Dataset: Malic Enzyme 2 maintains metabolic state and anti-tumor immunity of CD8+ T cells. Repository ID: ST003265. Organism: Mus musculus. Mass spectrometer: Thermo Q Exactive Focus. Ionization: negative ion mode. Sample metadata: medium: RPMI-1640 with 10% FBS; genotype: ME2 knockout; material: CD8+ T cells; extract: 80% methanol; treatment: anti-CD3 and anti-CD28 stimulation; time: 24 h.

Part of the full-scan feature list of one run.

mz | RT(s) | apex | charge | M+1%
866.594 | 179 | 5.8e6 | 1 | 55
816.578 | 179 | 2.9e6 | 1 | 41
864.578 | 179 | 2.9e6 | 1 | 51
94.981 | 181 | 5.5e6 | - | -
480.311 | 181 | 4.9e6 | 1 | 26
554.348 | 181 | 4.2e6 | 1 | 26
582.379 | 181 | 3.6e6 | 1 | 31
141.017 | 182 | 8.7e6 | - | -
119.017 | 182 | 3.4e6 | 1 | 4
94.981 | 187 | 5.1e6 | - | -
141.017 | 193 | 9.4e6 | - | -
217.004 | 193 | 2.7e6 | 1 | 6
94.981 | 197 | 4.3e6 | - | -
146.966 | 201 | 4.9e6 | - | -
209.950 | 206 | 2.7e6 | 1 | 13
92.928 | 206 | 2.6e6 | - | -
242.177 | 209 | 3.9e6 | 1 | 14
92.928 | 210 | 5.3e6 | - | -
94.925 | 210 | 3.6e6 | - | -
94.925 | 212 | 4.2e6 | - | -
94.925 | 215 | 4.5e6 | - | -
92.928 | 216 | 6.5e6 | - | -
94.925 | 217 | 4.3e6 | - | -
94.925 | 226 | 3.9e6 | - | -
92.928 | 234 | 5.5e6 | - | -
94.925 | 239 | 3.6e6 | - | -
92.928 | 246 | 4.9e6 | - | -
92.928 | 250 | 4.3e6 | - | -
92.928 | 273 | 4.6e6 | - | -
92.928 | 278 | 4.6e6 | - | -
816.533 | 287 | 3.7e6 | 1 | 48
92.928 | 292 | 4.4e6 | - | -
70.946 | 298 | 2.6e6 | - | -
140.976 | 302 | 2.7e6 | - | -
92.928 | 308 | 4.4e6 | - | -
70.946 | 311 | 2.9e6 | - | -
70.946 | 323 | 3.4e6 | - | -
92.928 | 331 | 4.6e6 | - | -
70.946 | 336 | 3.7e6 | - | -
72.943 | 336 | 2.9e6 | - | -
70.946 | 349 | 3.9e6 | - | -
195.977 | 357 | 3.5e6 | - | -
92.928 | 359 | 4.7e6 | - | -
70.946 | 359 | 3.9e6 | - | -
92.928 | 369 | 4.6e6 | - | -
140.976 | 369 | 3.7e6 | - | -
142.973 | 369 | 3.7e6 | - | -
70.946 | 375 | 4.2e6 | - | -
195.977 | 383 | 3.6e6 | - | -
140.976 | 399 | 4.2e6 | - | -
70.946 | 400 | 4.4e6 | - | -
72.943 | 400 | 3.4e6 | - | -
70.946 | 408 | 4.3e6 | - | -
70.946 | 420 | 4.5e6 | - | -
70.946 | 423 | 4.0e6 | - | -
70.946 | 427 | 4.5e6 | - | -
106.041 | 431 | 2.5e6 | - | -
70.946 | 443 | 4.6e6 | - | -
142.973 | 443 | 4.1e6 | - | -
87.973 | 443 | 2.3e6 | - | -
70.946 | 457 | 4.5e6 | - | -
195.976 | 458 | 3.9e6 | - | -
72.943 | 458 | 3.5e6 | - | -
193.979 | 460 | 2.9e6 | - | -
558.335 | 473 | 1.1e7 | 1 | 29
508.342 | 473 | 4.6e6 | 1 | 27
582.379 | 473 | 2.9e6 | 1 | 30
556.319 | 474 | 3.2e6 | 1 | 28
530.303 | 474 | 1.6e7 | 1 | 24
92.928 | 474 | 6.8e6 | - | -
554.347 | 474 | 4.9e6 | 1 | 27
480.311 | 475 | 1.1e7 | 1 | 25
94.925 | 479 | 4.8e6 | - | -
92.928 | 483 | 7.1e6 | - | -
92.928 | 486 | 7.2e6 | - | -
89.025 | 486 | 3.7e6 | - | -
70.946 | 486 | 3.5e6 | - | -
92.928 | 489 | 7.6e6 | - | -
94.925 | 489 | 5.3e6 | - | -
70.946 | 489 | 3.6e6 | - | -
89.025 | 492 | 4.5e6 | - | -
92.928 | 495 | 7.6e6 | - | -
94.925 | 496 | 5.3e6 | - | -
89.025 | 496 | 5.0e6 | - | -
92.928 | 497 | 7.5e6 | - | -
89.025 | 501 | 5.8e6 | - | -
209.949 | 502 | 2.3e7 | - | -
182.930 | 502 | 8.4e6 | 1 | 12
89.025 | 504 | 6.0e6 | - | -
526.167 | 507 | 2.4e6 | 1 | 29
217.003 | 511 | 2.3e6 | - | -
112.986 | 517 | 2.6e6 | - | -
89.025 | 524 | 9.4e6 | - | -
112.986 | 524 | 2.9e6 | - | -
174.957 | 527 | 3.0e6 | - | -
89.025 | 530 | 1.0e7 | - | -
89.025 | 531 | 1.0e7 | - | -
530.111 | 537 | 2.5e6 | 1 | 24
112.986 | 539 | 3.6e6 | - | -
89.025 | 543 | 1.9e7 | - | -
89.025 | 547 | 5.5e7 | 1 | 2
89.025 | 549 | 6.9e7 | - | -
174.002 | 551 | 3.0e6 | 1 | 5
89.025 | 552 | 1.1e8 | 1 | 3
89.025 | 553 | 9.8e7 | 1 | 3
186.046 | 554 | 2.9e6 | 1 | 7
187.042 | 555 | 1.2e7 | 1 | 6
201.038 | 555 | 7.9e6 | 1 | 7
174.956 | 555 | 6.3e6 | - | -
89.025 | 556 | 9.9e7 | 1 | 3
307.113 | 556 | 3.2e6 | 1 | 16
112.986 | 556 | 3.0e6 | - | -
89.025 | 559 | 6.7e7 | 1 | 2
188.972 | 559 | 9.0e6 | 1 | 5
218.104 | 560 | 8.5e6 | 1 | 9
127.001 | 560 | 2.3e6 | - | -
89.025 | 561 | 4.9e7 | 1 | 3
202.988 | 563 | 1.1e7 | 1 | 6
127.002 | 563 | 2.7e6 | 1 | 5
217.004 | 564 | 1.4e7 | 1 | 7
128.035 | 565 | 4.3e6 | - | -
127.002 | 566 | 3.6e6 | 1 | 4
128.036 | 567 | 2.7e7 | 1 | 5
89.025 | 567 | 1.3e7 | - | -
89.025 | 568 | 1.2e7 | - | -
141.017 | 568 | 8.0e6 | - | -
128.036 | 570 | 2.7e7 | 1 | 6
89.025 | 570 | 1.1e7 | - | -
124.008 | 579 | 1.4e7 | - | -
164.072 | 584 | 5.7e6 | 1 | 10
307.113 | 584 | 4.6e6 | 1 | 18
124.008 | 585 | 1.9e7 | 1 | 2
141.017 | 585 | 1.0e7 | - | -
130.088 | 585 | 6.0e6 | - | -
94.981 | 585 | 2.5e6 | - | -
141.017 | 588 | 9.1e6 | - | -
89.025 | 588 | 5.0e6 | - | -
124.008 | 588 | 1.7e7 | - | -
124.008 | 591 | 1.5e7 | - | -
128.035 | 592 | 3.4e6 | - | -
128.036 | 595 | 4.3e7 | - | -
213.013 | 598 | 2.5e6 | 1 | 9
128.036 | 599 | 6.1e7 | 1 | 0
279.060 | 599 | 3.9e6 | 1 | 12
129.039 | 599 | 3.4e6 | 1 | 2
130.088 | 599 | 1.3e7 | - | -
141.017 | 599 | 1.1e7 | - | -
283.265 | 599 | 4.0e6 | - | -
130.088 | 602 | 1.7e7 | 1 | 7
89.025 | 603 | 4.8e6 | - | -
124.008 | 604 | 8.7e6 | - | -
141.017 | 605 | 1.1e7 | - | -
287.053 | 606 | 2.5e6 | 1 | 10
124.008 | 608 | 9.0e6 | - | -
94.981 | 608 | 2.8e6 | - | -
106.041 | 611 | 2.7e6 | - | -
124.008 | 612 | 7.8e6 | - | -
141.017 | 616 | 1.2e7 | - | -
89.025 | 616 | 4.0e6 | - | -
89.025 | 621 | 3.9e6 | - | -
130.088 | 625 | 6.8e6 | - | -
141.017 | 628 | 1.4e7 | - | -
106.041 | 628 | 2.9e6 | 1 | 6
217.003 | 632 | 1.4e7 | - | -
130.088 | 632 | 1.1e7 | 1 | 8
89.025 | 632 | 4.1e6 | - | -
141.017 | 635 | 1.6e7 | - | -
127.001 | 635 | 2.4e6 | - | -
127.002 | 640 | 2.5e6 | - | -
141.017 | 646 | 1.7e7 | - | -
124.008 | 646 | 7.3e6 | - | -
127.001 | 646 | 2.6e6 | - | -
217.004 | 648 | 2.9e7 | - | -
89.025 | 648 | 4.8e6 | - | -
202.988 | 648 | 4.0e6 | 1 | 6
201.026 | 648 | 3.7e6 | 1 | 12
124.008 | 652 | 1.5e7 | - | -
124.008 | 653 | 1.4e7 | - | -
141.017 | 655 | 1.5e7 | - | -
124.008 | 661 | 5.9e6 | - | -
127.001 | 666 | 2.5e6 | - | -
217.003 | 667 | 2.6e7 | - | -
141.017 | 667 | 1.8e7 | - | -
89.025 | 672 | 4.6e6 | - | -
127.001 | 673 | 2.4e6 | - | -
124.008 | 674 | 1.0e7 | - | -
106.041 | 675 | 2.4e6 | - | -
124.008 | 676 | 1.3e7 | - | -
127.001 | 676 | 2.3e6 | - | -
124.008 | 678 | 1.6e7 | - | -
217.003 | 683 | 2.6e7 | - | -
141.017 | 683 | 2.0e7 | - | -
124.008 | 684 | 2.9e7 | - | -
89.025 | 684 | 5.6e6 | - | -
124.008 | 689 | 3.1e7 | - | -
217.003 | 690 | 2.5e7 | - | -
128.035 | 690 | 3.0e6 | 1 | 6
89.025 | 693 | 5.3e6 | - | -
179.056 | 693 | 2.4e6 | - | -
89.025 | 695 | 5.4e6 | - | -
